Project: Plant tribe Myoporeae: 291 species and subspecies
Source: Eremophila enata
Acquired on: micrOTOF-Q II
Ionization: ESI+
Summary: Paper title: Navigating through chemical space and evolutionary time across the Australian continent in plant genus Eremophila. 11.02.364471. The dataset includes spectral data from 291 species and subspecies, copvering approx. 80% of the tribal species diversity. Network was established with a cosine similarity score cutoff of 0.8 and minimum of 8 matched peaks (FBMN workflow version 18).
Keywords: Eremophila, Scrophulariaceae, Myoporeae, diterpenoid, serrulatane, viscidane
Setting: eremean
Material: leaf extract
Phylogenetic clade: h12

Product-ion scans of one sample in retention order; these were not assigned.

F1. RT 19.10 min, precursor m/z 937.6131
up to 10%: 471.3386 207.1724. 10 to 30%: 424.3223 452.3263 234.1556. over 30%: 469.3279 423.3242 233.1537 451.3212 470.3329.

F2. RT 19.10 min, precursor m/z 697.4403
10 to 30%: 271.2054 285.2226 637.4399 303.2289 335.2239 275.2002 299.1964. over 30%: 619.4318 317.2099 620.4370.

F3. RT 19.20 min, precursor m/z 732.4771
10 to 30%: 620.4321 335.2135 370.2311. over 30%: 637.4401 619.4297 285.2221 317.2095 638.4451 671.4498 369.2193.

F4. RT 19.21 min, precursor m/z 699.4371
10 to 30%: 319.2200 621.4442 318.2154 271.2044 286.2222. over 30%: 619.4297 620.4321 285.2193 317.2111 303.2314.

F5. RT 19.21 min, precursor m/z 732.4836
10 to 30%: 620.4370 369.2217 637.5491 679.4572 317.2113 671.4443. over 30%: 637.4453 619.4329 638.4471 285.2191.

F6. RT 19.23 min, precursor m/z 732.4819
10 to 30%: 621.4429 317.2118 619.5446 285.2216 335.2220 638.5382. over 30%: 637.4446 619.4315 638.4492 620.4359.

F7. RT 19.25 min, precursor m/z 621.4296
10 to 30%: 273.2194 303.2331 267.2107 286.2292 173.1314. over 30%: 603.4392 301.2159 285.2238 604.4405 133.1006.

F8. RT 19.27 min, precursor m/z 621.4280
10 to 30%: 133.0995 127.1109 302.2159 173.1301 273.2233. over 30%: 603.4409 285.2196 604.4466 301.2158 303.2279.

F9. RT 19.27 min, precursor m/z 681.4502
10 to 30%: 303.2310 622.4555 283.2119 133.1035 302.2190. over 30%: 603.4366 621.4428 301.2158 285.2193 604.4336.

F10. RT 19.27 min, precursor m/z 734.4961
10 to 30%: 637.4350 301.2098 285.2188 620.4399 604.4427 317.2061 303.2285. over 30%: 621.4440 603.4411 622.4600.

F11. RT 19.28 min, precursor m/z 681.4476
10 to 30%: 621.4554 622.4531 303.2244 133.0995 286.2234 605.4547. over 30%: 603.4360 604.4401 301.2144 285.2215.

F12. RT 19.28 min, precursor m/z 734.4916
10 to 30%: 301.2188 303.2318 621.5497 285.2234 604.4467 638.4617 619.4243. over 30%: 621.4462 622.4592 603.4373.
